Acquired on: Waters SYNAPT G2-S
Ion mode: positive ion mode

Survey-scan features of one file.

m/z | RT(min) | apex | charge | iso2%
696.576 | 14.06 | 6.5e3 | - | -
268.264 | 14.06 | 6.0e3 | - | -
569.381 | 14.06 | 5.5e3 | - | -
566.427 | 14.06 | 5.2e3 | - | -
632.576 | 14.11 | 8.2e3 | - | -
337.274 | 14.11 | 7.9e3 | - | -
638.572 | 14.11 | 6.6e3 | - | -
872.715 | 14.11 | 5.5e3 | - | -
727.544 | 14.11 | 5.4e3 | - | -
327.253 | 14.11 | 5.2e3 | - | -
187.060 | 14.11 | 4.7e3 | - | -
743.519 | 14.16 | 5.4e3 | - | -
722.506 | 14.16 | 5.0e3 | - | -
721.501 | 14.16 | 4.8e3 | - | -
519.439 | 14.21 | 6.2e3 | - | -
546.488 | 14.21 | 4.5e3 | - | -
703.414 | 14.26 | 5.9e3 | - | -
585.442 | 14.31 | 5.1e3 | - | -
673.480 | 14.31 | 5.0e3 | - | -
409.380 | 14.31 | 4.9e3 | - | -
735.524 | 14.36 | 6.7e3 | - | -
574.521 | 14.36 | 5.1e3 | - | -
654.602 | 14.36 | 5.0e3 | - | -
813.610 | 14.36 | 4.8e3 | - | -
453.395 | 14.36 | 4.4e3 | - | -
409.182 | 14.36 | 4.4e3 | - | -
708.491 | 14.42 | 8.1e3 | - | -
577.416 | 14.42 | 7.9e3 | - | -
517.460 | 14.42 | 7.7e3 | - | -
780.633 | 14.42 | 7.5e3 | - | -
629.509 | 14.42 | 7.3e3 | - | -
552.538 | 14.42 | 6.0e3 | - | -
549.450 | 14.42 | 6.0e3 | - | -
714.587 | 14.42 | 5.8e3 | - | -
603.438 | 14.42 | 5.7e3 | - | -
638.607 | 14.47 | 7.9e3 | - | -
729.500 | 14.47 | 6.5e3 | - | -
281.247 | 14.47 | 6.0e3 | - | -
548.472 | 14.47 | 5.6e3 | - | -
678.475 | 14.47 | 5.6e3 | - | -
352.321 | 14.47 | 5.0e3 | - | -
670.623 | 14.47 | 5.0e3 | - | -
510.460 | 14.47 | 4.9e3 | - | -
591.440 | 14.47 | 4.8e3 | - | -
397.295 | 14.54 | 7.9e3 | - | -
736.536 | 14.54 | 7.7e3 | - | -
553.510 | 14.54 | 7.3e3 | - | -
728.601 | 14.54 | 6.7e3 | - | -
737.537 | 14.54 | 6.3e3 | - | -
537.615 | 14.54 | 6.1e3 | - | -
325.273 | 14.54 | 6.1e3 | - | -
536.474 | 14.54 | 5.8e3 | - | -
423.311 | 14.54 | 4.7e3 | - | -
721.523 | 14.59 | 6.8e3 | - | -
710.594 | 14.59 | 6.7e3 | - | -
668.653 | 14.59 | 6.5e3 | - | -
491.373 | 14.59 | 5.0e3 | - | -
269.247 | 14.65 | 6.4e3 | - | -
529.459 | 14.65 | 5.5e3 | - | -
709.497 | 14.65 | 4.8e3 | - | -
451.342 | 14.70 | 8.1e3 | - | -
785.574 | 14.70 | 7.6e3 | - | -
721.556 | 14.70 | 5.5e3 | - | -
551.671 | 14.70 | 5.2e3 | - | -
539.524 | 14.70 | 5.0e3 | - | -
625.539 | 14.70 | 4.9e3 | - | -
426.329 | 14.75 | 8.3e3 | - | -
765.565 | 14.75 | 7.9e3 | - | -
709.594 | 14.75 | 7.0e3 | - | -
743.577 | 14.75 | 6.3e3 | - | -
771.554 | 14.75 | 5.4e3 | - | -
621.483 | 14.80 | 6.9e3 | - | -
759.559 | 14.80 | 6.6e3 | - | -
561.511 | 14.80 | 5.8e3 | - | -
793.597 | 14.80 | 5.5e3 | - | -
1068.644 | 14.80 | 5.3e3 | - | -
869.675 | 14.85 | 7.4e3 | - | -
763.600 | 14.85 | 6.9e3 | - | -
738.623 | 14.85 | 6.0e3 | - | -
566.427 | 14.85 | 5.0e3 | - | -
773.570 | 14.90 | 7.7e3 | - | -
757.594 | 14.90 | 6.9e3 | - | -
763.552 | 14.90 | 6.7e3 | - | -
823.623 | 14.90 | 6.6e3 | - | -
711.543 | 14.90 | 4.7e3 | - | -
109.101 | 14.95 | 4.7e3 | - | -
773.540 | 15.03 | 7.9e3 | - | -
749.537 | 15.03 | 7.8e3 | - | -
296.295 | 15.03 | 7.4e3 | - | -
580.570 | 15.03 | 6.6e3 | - | -
727.625 | 15.08 | 7.6e3 | - | -
549.521 | 15.08 | 6.3e3 | - | -
727.449 | 15.08 | 5.3e3 | - | -
752.637 | 15.08 | 5.2e3 | - | -
777.560 | 15.13 | 7.8e3 | - | -
779.577 | 15.13 | 6.2e3 | - | -
756.635 | 15.13 | 6.0e3 | - | -
573.517 | 15.13 | 5.2e3 | - | -
571.504 | 15.13 | 5.1e3 | - | -
631.526 | 15.18 | 8.0e3 | - | -
497.383 | 15.18 | 5.7e3 | - | -
851.653 | 15.18 | 5.3e3 | - | -
575.538 | 15.18 | 5.1e3 | - | -
563.537 | 15.23 | 6.5e3 | - | -
671.557 | 15.23 | 5.5e3 | - | -
601.552 | 15.23 | 5.1e3 | - | -
481.391 | 15.28 | 7.6e3 | - | -
793.591 | 15.28 | 6.7e3 | - | -
791.632 | 15.28 | 5.9e3 | - | -
756.032 | 15.28 | 4.9e3 | - | -
511.398 | 15.33 | 8.0e3 | - | -
754.653 | 15.33 | 7.4e3 | - | -
591.569 | 15.33 | 6.9e3 | - | -
805.601 | 15.33 | 6.7e3 | - | -
214.253 | 15.33 | 5.9e3 | - | -
551.537 | 15.33 | 5.5e3 | - | -
603.569 | 15.33 | 5.5e3 | - | -
729.544 | 15.38 | 8.3e3 | - | -
577.553 | 15.38 | 7.3e3 | - | -
841.635 | 15.38 | 6.6e3 | - | -
599.535 | 15.38 | 5.7e3 | - | -
604.354 | 15.38 | 5.0e3 | - | -
495.404 | 15.43 | 8.3e3 | - | -
713.566 | 15.43 | 8.0e3 | - | -
815.614 | 15.43 | 7.8e3 | - | -
799.639 | 15.43 | 7.3e3 | - | -
871.702 | 15.43 | 5.8e3 | - | -
587.867 | 15.43 | 5.5e3 | - | -
825.657 | 15.43 | 5.0e3 | - | -
829.631 | 15.51 | 6.2e3 | - | -
619.565 | 15.51 | 5.8e3 | - | -
916.706 | 15.51 | 5.3e3 | 1 | -
465.466 | 15.56 | 7.4e3 | - | -
675.550 | 15.56 | 7.3e3 | - | -
701.566 | 15.56 | 6.5e3 | - | -
743.559 | 15.56 | 6.2e3 | - | -
728.588 | 15.56 | 5.9e3 | - | -
397.329 | 15.56 | 5.5e3 | - | -
535.334 | 15.56 | 5.0e3 | - | -
819.618 | 15.56 | 4.8e3 | - | -
843.648 | 15.61 | 8.0e3 | - | -
855.649 | 15.61 | 7.7e3 | - | -
803.628 | 15.61 | 7.7e3 | - | -
839.669 | 15.61 | 7.2e3 | - | -
813.651 | 15.61 | 6.8e3 | - | -
727.584 | 15.61 | 5.8e3 | - | -
827.668 | 15.66 | 7.8e3 | - | -
869.664 | 15.66 | 7.6e3 | - | -
349.184 | 15.66 | 7.3e3 | - | -
393.209 | 15.66 | 6.4e3 | - | -
865.686 | 15.66 | 5.0e3 | - | -
624.454 | 15.66 | 5.0e3 | - | -
633.580 | 15.71 | 8.2e3 | - | -
853.684 | 15.71 | 6.6e3 | - | -
673.570 | 15.71 | 6.2e3 | - | -
881.666 | 15.71 | 5.8e3 | - | -
521.332 | 15.71 | 5.3e3 | - | -
605.584 | 15.76 | 7.8e3 | - | -
835.600 | 15.76 | 7.6e3 | - | -
696.437 | 15.76 | 7.6e3 | - | -
814.673 | 15.76 | 7.2e3 | - | -
627.567 | 15.76 | 6.2e3 | - | -
965.670 | 15.76 | 5.8e3 | - | -
846.666 | 15.76 | 5.7e3 | - | -
579.567 | 15.76 | 5.6e3 | - | -
456.316 | 15.76 | 5.3e3 | - | -
621.581 | 15.81 | 8.3e3 | - | -
437.362 | 15.81 | 6.9e3 | - | -
819.638 | 15.81 | 5.9e3 | - | -
619.602 | 15.81 | 5.8e3 | - | -
712.507 | 15.81 | 4.9e3 | - | -
686.439 | 15.81 | 4.7e3 | - | -
802.659 | 15.86 | 6.7e3 | - | -
551.467 | 15.86 | 6.3e3 | - | -
105.070 | 15.86 | 5.1e3 | - | -
937.724 | 15.91 | 8.0e3 | - | -
831.692 | 15.91 | 6.3e3 | - | -
503.310 | 15.91 | 6.0e3 | - | -
104.107 | 15.91 | 5.4e3 | - | -
788.673 | 15.99 | 7.6e3 | - | -
893.718 | 15.99 | 7.1e3 | - | -
909.695 | 15.99 | 6.8e3 | - | -
229.086 | 15.99 | 6.1e3 | - | -
881.717 | 15.99 | 5.8e3 | - | -
106.037 | 15.99 | 5.8e3 | - | -
814.695 | 15.99 | 5.7e3 | - | -
897.695 | 16.04 | 7.6e3 | - | -
565.483 | 16.04 | 7.5e3 | - | -
803.618 | 16.04 | 7.2e3 | - | -
886.699 | 16.09 | 6.3e3 | - | -
939.738 | 16.14 | 7.1e3 | - | -
883.730 | 16.14 | 6.9e3 | - | -
397.295 | 16.14 | 5.5e3 | - | -
913.728 | 16.19 | 7.6e3 | - | -
923.757 | 16.19 | 7.1e3 | - | -
717.466 | 16.19 | 6.1e3 | - | -
455.337 | 16.19 | 6.0e3 | - | -
830.692 | 16.24 | 8.2e3 | - | -
921.744 | 16.24 | 7.0e3 | - | -
264.268 | 16.24 | 6.6e3 | - | -
305.247 | 16.34 | 7.7e3 | - | -
828.516 | 16.34 | 5.5e3 | - | -
503.327 | 16.52 | 6.1e3 | - | -
503.310 | 16.57 | 6.0e3 | - | -
109.101 | 16.63 | 5.6e3 | - | -
929.669 | 16.73 | 7.0e3 | - | -
71.086 | 16.73 | 6.4e3 | - | -
889.720 | 16.83 | 7.2e3 | - | -
245.227 | 16.83 | 6.7e3 | - | -
496.269 | 16.83 | 6.6e3 | - | -
708.063 | 17.01 | 6.1e3 | - | -
638.086 | 17.01 | 5.6e3 | - | -
798.186 | 17.06 | 7.7e3 | - | -
755.237 | 17.06 | 7.3e3 | - | -
948.152 | 17.06 | 6.0e3 | - | -
257.943 | 17.11 | 7.7e3 | - | -
1168.146 | 17.11 | 6.3e3 | - | -
764.215 | 17.11 | 5.7e3 | - | -
123.018 | 17.16 | 6.1e3 | - | -
828.016 | 17.21 | 5.6e3 | - | -
717.035 | 17.31 | 5.7e3 | - | -
222.930 | 17.36 | 8.1e3 | - | -
213.961 | 17.44 | 7.1e3 | - | -
197.029 | 17.59 | 7.4e3 | - | -
757.766 | 17.64 | 7.5e3 | - | -
113.065 | 17.69 | 7.2e3 | - | -
391.048 | 17.69 | 7.0e3 | - | -
336.124 | 17.69 | 6.7e3 | - | -
593.585 | 17.79 | 7.4e3 | - | -
740.017 | 17.79 | 6.8e3 | - | -
366.921 | 18.02 | 7.1e3 | - | -
769.584 | 18.07 | 7.4e3 | - | -
711.578 | 18.07 | 7.3e3 | - | -
579.011 | 18.61 | 7.5e3 | - | -
256.109 | 18.66 | 7.6e3 | - | -
683.791 | 18.76 | 8.0e3 | - | -
336.124 | 18.89 | 7.8e3 | - | -
305.064 | 18.99 | 8.0e3 | - | -
444.065 | 18.99 | 7.6e3 | - | -
300.109 | 19.09 | 8.1e3 | - | -
303.122 | 19.09 | 8.0e3 | - | -
786.192 | 19.09 | 7.0e3 | - | -
228.948 | 19.14 | 7.7e3 | - | -
757.765 | 19.14 | 7.6e3 | - | -
708.062 | 19.14 | 7.2e3 | - | -
798.184 | 19.19 | 7.7e3 | - | -
104.045 | 19.24 | 8.2e3 | - | -
884.185 | 19.24 | 8.2e3 | - | -
755.075 | 19.24 | 8.1e3 | - | -
881.169 | 19.24 | 8.1e3 | - | -
789.155 | 19.24 | 8.0e3 | - | -
469.047 | 19.24 | 7.9e3 | - | -
787.144 | 19.24 | 7.6e3 | - | -
900.206 | 19.24 | 7.4e3 | - | -
886.198 | 19.24 | 7.3e3 | - | -
392.973 | 19.29 | 7.9e3 | - | -
546.510 | 19.37 | 8.2e3 | 2 | -
445.020 | 19.37 | 7.6e3 | - | -
569.009 | 19.37 | 7.5e3 | - | -
591.008 | 19.37 | 7.2e3 | - | -
700.986 | 19.37 | 7.2e3 | - | -
709.018 | 19.42 | 7.6e3 | 2 | -
587.478 | 19.42 | 6.1e3 | - | -
753.017 | 19.42 | 3.6e3 | - | -
731.016 | 19.47 | 5.5e3 | - | -
288.748 | 19.52 | 6.4e3 | - | -
196.063 | 19.52 | 4.6e3 | - | -
220.802 | 19.52 | 4.0e3 | - | -
127.943 | 19.57 | 2.5e3 | - | -
109.943 | 19.62 | 2.8e3 | - | -
